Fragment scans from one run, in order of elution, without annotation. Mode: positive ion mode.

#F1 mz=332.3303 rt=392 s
> MZ 91.0519 INT 485
> MZ 92.0579 INT 89
> MZ 118.0913 INT 60
> MZ 149.0670 INT 100
> MZ 164.9816 INT 76
> MZ 181.1208 INT 84
> MZ 193.1087 INT 88
> MZ 208.1100 INT 58
> MZ 240.2585 INT 1000
> MZ 241.2672 INT 143
> MZ 247.1481 INT 59
> MZ 257.0734 INT 52
> MZ 273.2137 INT 87
> MZ 285.0979 INT 77
> MZ 286.2432 INT 46
> MZ 290.1121 INT 83
> MZ 291.0949 INT 89
> MZ 299.1797 INT 68
> MZ 307.8777 INT 66

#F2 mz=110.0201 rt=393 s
> MZ 99.0125 INT 791
> MZ 100.9495 INT 1000

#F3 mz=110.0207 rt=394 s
> MZ 77.9986 INT 820
> MZ 87.0028 INT 154
> MZ 100.9533 INT 1000

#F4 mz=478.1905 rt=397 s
> MZ 165.0295 INT 44
> MZ 205.0692 INT 40
> MZ 229.0599 INT 46
> MZ 233.0955 INT 38
> MZ 285.1483 INT 46
> MZ 329.1991 INT 52
> MZ 331.1966 INT 113
> MZ 355.1900 INT 69
> MZ 357.2123 INT 128
> MZ 358.2091 INT 53
> MZ 373.2174 INT 88
> MZ 374.2229 INT 48
> MZ 375.2197 INT 1000
> MZ 376.2195 INT 245
> MZ 377.2219 INT 49
> MZ 393.2304 INT 38
> MZ 401.2412 INT 37
> MZ 437.1614 INT 396
> MZ 438.1680 INT 63
> MZ 455.1759 INT 647
> MZ 456.1798 INT 76
> MZ 478.1841 INT 61

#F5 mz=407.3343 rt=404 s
> MZ 89.0598 INT 623
> MZ 109.0940 INT 359
> MZ 133.0820 INT 796
> MZ 157.9939 INT 174
> MZ 165.0307 INT 443
> MZ 175.1418 INT 443
> MZ 213.2193 INT 443
> MZ 221.1394 INT 419
> MZ 239.1390 INT 1000
> MZ 280.1657 INT 383
> MZ 283.2592 INT 222
> MZ 319.2688 INT 371
> MZ 329.1624 INT 575
> MZ 345.1968 INT 275
> MZ 346.2148 INT 257
> MZ 346.2554 INT 341
> MZ 347.1877 INT 479
> MZ 352.3098 INT 275
> MZ 365.1709 INT 222
> MZ 373.1999 INT 347
> MZ 384.2002 INT 335
> MZ 401.2306 INT 204

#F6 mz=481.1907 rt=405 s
> MZ 131.0706 INT 52
> MZ 134.0862 INT 47
> MZ 151.0032 INT 40
> MZ 156.9697 INT 39
> MZ 160.9760 INT 79
> MZ 177.1093 INT 39
> MZ 205.0063 INT 65
> MZ 256.9241 INT 45
> MZ 331.1949 INT 74
> MZ 333.1867 INT 41
> MZ 343.2162 INT 41
> MZ 360.2252 INT 58
> MZ 373.2329 INT 40
> MZ 375.2180 INT 211
> MZ 399.2456 INT 63
> MZ 400.2430 INT 53
> MZ 401.2311 INT 1000
> MZ 402.2378 INT 264
> MZ 403.2450 INT 59
> MZ 466.3688 INT 43
> MZ 479.1920 INT 65
> MZ 481.1909 INT 448

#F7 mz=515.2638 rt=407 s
> MZ 131.0329 INT 17
> MZ 177.1100 INT 18
> MZ 185.9451 INT 16
> MZ 215.1821 INT 16
> MZ 215.9764 INT 25
> MZ 239.1449 INT 126
> MZ 240.1535 INT 18
> MZ 247.9431 INT 18
> MZ 276.1541 INT 22
> MZ 299.2666 INT 22
> MZ 302.3114 INT 27
> MZ 307.2678 INT 20
> MZ 351.1971 INT 23
> MZ 372.2869 INT 17
> MZ 395.3255 INT 26
> MZ 411.3019 INT 23
> MZ 417.1205 INT 16
> MZ 430.3004 INT 16
> MZ 435.3737 INT 59
> MZ 476.1764 INT 17
> MZ 513.3452 INT 26
> MZ 515.2635 INT 1000

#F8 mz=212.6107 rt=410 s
> MZ 111.1173 INT 274
> MZ 134.9760 INT 186
> MZ 147.9538 INT 59
> MZ 149.9345 INT 257
> MZ 156.1122 INT 222
> MZ 156.9708 INT 169
> MZ 157.9900 INT 134
> MZ 164.9823 INT 1000
> MZ 179.9895 INT 59
> MZ 183.0098 INT 98
> MZ 184.0009 INT 78
> MZ 187.9949 INT 746
> MZ 195.1006 INT 228

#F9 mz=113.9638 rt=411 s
> MZ 90.9511 INT 67
> MZ 113.9637 INT 1000

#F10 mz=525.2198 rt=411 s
> MZ 99.1243 INT 21
> MZ 106.0489 INT 22
> MZ 135.1207 INT 22
> MZ 158.9735 INT 27
> MZ 176.9869 INT 22
> MZ 179.0029 INT 27
> MZ 203.0111 INT 24
> MZ 205.0139 INT 134
> MZ 233.0445 INT 32
> MZ 249.0402 INT 60
> MZ 265.1253 INT 27
> MZ 319.1152 INT 25
> MZ 331.1935 INT 69
> MZ 375.2287 INT 65
> MZ 401.2448 INT 77
> MZ 443.2708 INT 56
> MZ 444.2709 INT 24
> MZ 445.2657 INT 1000
> MZ 446.2706 INT 235
> MZ 447.2698 INT 83
> MZ 509.4084 INT 24
> MZ 525.2192 INT 659

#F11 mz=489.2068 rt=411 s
> MZ 247.1137 INT 55
> MZ 279.1352 INT 62
> MZ 301.1824 INT 51
> MZ 327.1956 INT 68
> MZ 343.2114 INT 74
> MZ 345.2072 INT 1000
> MZ 346.2120 INT 177
> MZ 363.2150 INT 71
> MZ 386.2258 INT 73
> MZ 391.3407 INT 125
> MZ 408.3659 INT 49
> MZ 413.3124 INT 72
> MZ 425.1615 INT 353
> MZ 426.1660 INT 94
> MZ 443.1736 INT 229
> MZ 448.1793 INT 394
> MZ 449.1827 INT 62
> MZ 450.1818 INT 63
> MZ 451.1764 INT 82
> MZ 466.1857 INT 91
> MZ 467.1905 INT 51
> MZ 487.3541 INT 458

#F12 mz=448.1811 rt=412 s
> MZ 124.1254 INT 59
> MZ 133.0840 INT 139
> MZ 163.1121 INT 60
> MZ 177.1117 INT 71
> MZ 247.1128 INT 96
> MZ 255.2307 INT 164
> MZ 256.2350 INT 68
> MZ 299.1677 INT 155
> MZ 301.1922 INT 59
> MZ 327.1937 INT 111
> MZ 345.2063 INT 1000
> MZ 346.2066 INT 212
> MZ 363.2193 INT 168
> MZ 384.2438 INT 60
> MZ 386.2328 INT 154
> MZ 387.2358 INT 103
> MZ 407.1473 INT 174
> MZ 425.1633 INT 440
> MZ 426.1649 INT 127
> MZ 443.1750 INT 272
> MZ 444.1812 INT 142
> MZ 448.1786 INT 198

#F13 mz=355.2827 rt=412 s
> MZ 99.1113 INT 68
> MZ 113.1286 INT 62
> MZ 141.1164 INT 81
> MZ 141.1289 INT 73
> MZ 167.0346 INT 57
> MZ 181.1582 INT 60
> MZ 203.1732 INT 61
> MZ 207.0864 INT 81
> MZ 245.2363 INT 120
> MZ 263.2386 INT 243
> MZ 283.2590 INT 62
> MZ 293.1273 INT 98
> MZ 308.8950 INT 61
> MZ 313.1978 INT 77
> MZ 315.2773 INT 60
> MZ 333.0728 INT 65
> MZ 337.1664 INT 67
> MZ 337.2628 INT 100
> MZ 345.0682 INT 65
> MZ 353.2587 INT 62
> MZ 353.3123 INT 72
> MZ 355.2778 INT 1000

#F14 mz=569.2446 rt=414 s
> MZ 100.1226 INT 31
> MZ 133.0845 INT 40
> MZ 158.9658 INT 35
> MZ 160.9825 INT 54
> MZ 177.1081 INT 114
> MZ 205.0067 INT 98
> MZ 235.1089 INT 36
> MZ 249.0345 INT 108
> MZ 287.1654 INT 28
> MZ 327.1951 INT 27
> MZ 331.1877 INT 49
> MZ 357.2014 INT 38
> MZ 371.2429 INT 37
> MZ 401.2262 INT 104
> MZ 402.2307 INT 30
> MZ 444.2358 INT 27
> MZ 445.2543 INT 70
> MZ 487.2722 INT 57
> MZ 489.2762 INT 1000
> MZ 490.2759 INT 329
> MZ 491.2850 INT 96
> MZ 567.2277 INT 29

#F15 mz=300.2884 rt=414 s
> MZ 139.1067 INT 710
> MZ 191.0011 INT 742
> MZ 193.1562 INT 823
> MZ 196.1737 INT 807
> MZ 229.0142 INT 661
> MZ 229.0764 INT 936
> MZ 237.2185 INT 645
> MZ 239.2337 INT 774
> MZ 258.2458 INT 645
> MZ 263.2200 INT 742
> MZ 265.2510 INT 629
> MZ 268.2547 INT 1000
> MZ 268.2776 INT 597
> MZ 269.2458 INT 952
> MZ 276.0844 INT 710
> MZ 298.2350 INT 419

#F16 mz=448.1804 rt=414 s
> MZ 95.0506 INT 128
> MZ 165.0254 INT 145
> MZ 177.1139 INT 99
> MZ 180.9546 INT 105
> MZ 182.0418 INT 105
> MZ 182.9461 INT 323
> MZ 188.1129 INT 124
> MZ 205.0425 INT 108
> MZ 255.2283 INT 106
> MZ 343.2115 INT 262
> MZ 345.2043 INT 1000
> MZ 346.2164 INT 342
> MZ 367.0873 INT 117
> MZ 367.1856 INT 129
> MZ 386.2470 INT 239
> MZ 387.2273 INT 122
> MZ 407.1511 INT 354
> MZ 425.1641 INT 661
> MZ 426.1691 INT 103
> MZ 442.3083 INT 135
> MZ 443.1785 INT 184
> MZ 446.1454 INT 140

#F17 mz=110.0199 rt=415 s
> MZ 87.0035 INT 1000
> MZ 90.9501 INT 91
> MZ 98.0127 INT 561
> MZ 98.9508 INT 182
> MZ 99.0078 INT 354
> MZ 99.9482 INT 141
> MZ 100.9506 INT 384

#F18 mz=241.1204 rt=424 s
> MZ 96.0837 INT 378
> MZ 97.0996 INT 281
> MZ 99.1231 INT 378
> MZ 107.0826 INT 305
> MZ 127.1104 INT 1000
> MZ 127.1427 INT 488
> MZ 128.1141 INT 427
> MZ 139.9736 INT 348
> MZ 146.9712 INT 238
> MZ 149.1300 INT 482
> MZ 153.0373 INT 323
> MZ 158.9847 INT 262
> MZ 164.9768 INT 457
> MZ 169.9902 INT 329
> MZ 173.0190 INT 396
> MZ 187.9966 INT 421
> MZ 188.9966 INT 506
> MZ 205.1870 INT 311
> MZ 207.0302 INT 524
> MZ 226.0641 INT 348
> MZ 229.0389 INT 238
> MZ 233.0349 INT 408

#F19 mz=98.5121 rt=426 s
> MZ 87.0050 INT 1000
> MZ 90.9452 INT 451
> MZ 96.0131 INT 398

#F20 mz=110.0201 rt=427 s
> MZ 82.9304 INT 196
> MZ 87.0064 INT 904
> MZ 90.9426 INT 187
> MZ 95.9531 INT 274
> MZ 97.8972 INT 55
> MZ 99.0141 INT 1000

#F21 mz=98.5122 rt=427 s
> MZ 80.9383 INT 489
> MZ 87.0056 INT 1000
> MZ 92.1025 INT 101

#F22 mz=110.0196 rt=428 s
> MZ 87.0060 INT 502
> MZ 90.0055 INT 188
> MZ 96.0052 INT 73
> MZ 98.1226 INT 68
> MZ 99.0135 INT 1000
> MZ 99.9479 INT 395
> MZ 99.9765 INT 55
> MZ 100.9467 INT 207
> MZ 110.0180 INT 298

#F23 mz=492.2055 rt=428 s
> MZ 133.0860 INT 116
> MZ 177.1036 INT 59
> MZ 178.9956 INT 114
> MZ 179.0478 INT 79
> MZ 219.0808 INT 64
> MZ 243.1125 INT 59
> MZ 247.1114 INT 114
> MZ 289.1632 INT 72
> MZ 299.1861 INT 86
> MZ 313.2701 INT 61
> MZ 371.2191 INT 159
> MZ 372.2235 INT 70
> MZ 377.2126 INT 67
> MZ 389.2370 INT 1000
> MZ 390.2322 INT 185
> MZ 391.2510 INT 65
> MZ 451.1796 INT 289
> MZ 452.1911 INT 143
> MZ 453.1629 INT 67
> MZ 467.1960 INT 76
> MZ 469.1895 INT 885
> MZ 470.1948 INT 224

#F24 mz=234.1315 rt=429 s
> MZ 81.0740 INT 34
> MZ 83.0857 INT 84
> MZ 95.0824 INT 81
> MZ 116.9612 INT 34
> MZ 123.1151 INT 63
> MZ 125.1302 INT 31
> MZ 127.1101 INT 28
> MZ 127.1479 INT 35
> MZ 131.9761 INT 26
> MZ 135.1131 INT 30
> MZ 144.9789 INT 43
> MZ 146.9700 INT 95
> MZ 159.1150 INT 30
> MZ 164.9850 INT 252
> MZ 165.9876 INT 60
> MZ 167.0224 INT 34
> MZ 187.9995 INT 1000
> MZ 189.0041 INT 27
> MZ 190.0047 INT 45
> MZ 205.1215 INT 35
> MZ 209.9531 INT 27
> MZ 221.2314 INT 31

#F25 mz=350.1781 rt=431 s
> MZ 165.0356 INT 20
> MZ 172.9907 INT 22
> MZ 179.0558 INT 20
> MZ 199.0016 INT 20
> MZ 215.0417 INT 26
> MZ 237.0687 INT 28
> MZ 241.0601 INT 37
> MZ 243.0711 INT 22
> MZ 256.0805 INT 23
> MZ 305.1233 INT 37
> MZ 307.1401 INT 107
> MZ 308.1439 INT 44
> MZ 309.1479 INT 73
> MZ 310.1581 INT 24
> MZ 325.1592 INT 61
> MZ 326.1596 INT 23
> MZ 327.1650 INT 1000
> MZ 328.1655 INT 197
> MZ 329.1887 INT 28
> MZ 348.2457 INT 31
> MZ 350.1778 INT 39

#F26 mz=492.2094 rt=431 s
> MZ 181.0000 INT 51
> MZ 191.1488 INT 49
> MZ 205.0154 INT 48
> MZ 219.1360 INT 43
> MZ 221.1010 INT 43
> MZ 255.0435 INT 49
> MZ 275.1255 INT 45
> MZ 279.1541 INT 48
> MZ 325.1756 INT 63
> MZ 345.2096 INT 131
> MZ 369.2039 INT 44
> MZ 371.2165 INT 74
> MZ 387.2307 INT 50
> MZ 389.2322 INT 1000
> MZ 390.2419 INT 74
> MZ 415.2525 INT 79
> MZ 449.1960 INT 59
> MZ 451.1882 INT 189
> MZ 452.1942 INT 74
> MZ 469.2021 INT 356
> MZ 470.1881 INT 115
> MZ 471.2068 INT 90

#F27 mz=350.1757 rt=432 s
> MZ 149.0022 INT 29
> MZ 165.0354 INT 25
> MZ 180.9909 INT 37
> MZ 238.0719 INT 21
> MZ 240.2373 INT 22
> MZ 243.0590 INT 38
> MZ 257.0803 INT 31
> MZ 305.1169 INT 36
> MZ 305.1578 INT 31
> MZ 307.1328 INT 140
> MZ 308.1340 INT 61
> MZ 309.1452 INT 118
> MZ 310.1401 INT 31
> MZ 321.1205 INT 28
> MZ 323.1284 INT 25
> MZ 325.1403 INT 61
> MZ 326.1479 INT 22
> MZ 327.1587 INT 1000
> MZ 328.1593 INT 204
> MZ 329.1589 INT 49
> MZ 330.1667 INT 25

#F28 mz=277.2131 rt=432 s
> MZ 107.0795 INT 19
> MZ 120.0440 INT 167
> MZ 138.0533 INT 127
> MZ 161.0935 INT 20
> MZ 165.1344 INT 51
> MZ 177.9813 INT 24
> MZ 184.0423 INT 53
> MZ 191.1445 INT 59
> MZ 201.0257 INT 54
> MZ 203.0965 INT 59
> MZ 218.1111 INT 31
> MZ 231.0393 INT 35
> MZ 233.1311 INT 26
> MZ 248.0257 INT 70
> MZ 273.1254 INT 54
> MZ 277.2115 INT 1000

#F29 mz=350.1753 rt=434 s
> MZ 95.0841 INT 54
> MZ 147.0185 INT 35
> MZ 152.9967 INT 53
> MZ 167.0119 INT 61
> MZ 181.0399 INT 59
> MZ 184.1788 INT 40
> MZ 215.0419 INT 41
> MZ 217.0585 INT 40
> MZ 221.0972 INT 61
> MZ 239.2347 INT 66
> MZ 258.2562 INT 41
> MZ 307.1323 INT 68
> MZ 309.1539 INT 65
> MZ 310.1480 INT 38
> MZ 313.2732 INT 193
> MZ 314.2694 INT 70
> MZ 325.1643 INT 48
> MZ 327.1009 INT 35
> MZ 327.1624 INT 1000
> MZ 328.1622 INT 113
> MZ 329.1628 INT 81
> MZ 331.2784 INT 82

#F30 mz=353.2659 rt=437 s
> MZ 85.1014 INT 158
> MZ 90.0568 INT 116
> MZ 109.1024 INT 143
> MZ 131.0899 INT 121
> MZ 147.0395 INT 169
> MZ 156.9823 INT 129
> MZ 177.1703 INT 116
> MZ 206.0210 INT 127
> MZ 214.0324 INT 171
> MZ 219.0871 INT 173
> MZ 225.0199 INT 191
> MZ 225.9683 INT 136
> MZ 246.1567 INT 116
> MZ 249.0365 INT 123
> MZ 283.0411 INT 112
> MZ 292.1662 INT 118
> MZ 313.1812 INT 169
> MZ 328.1615 INT 243
> MZ 329.1661 INT 123
> MZ 331.3017 INT 272
> MZ 338.0989 INT 215
> MZ 353.2696 INT 1000

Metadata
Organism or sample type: Homo sapiens
Instrument: maXis
Preparation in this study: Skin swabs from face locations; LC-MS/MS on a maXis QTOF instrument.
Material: facial skin swab
Treatment: Colgate facial cleanser
Time: day 14, 84 hours after use
Project: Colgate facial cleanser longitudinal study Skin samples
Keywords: Facial cleanser, skin, temporal
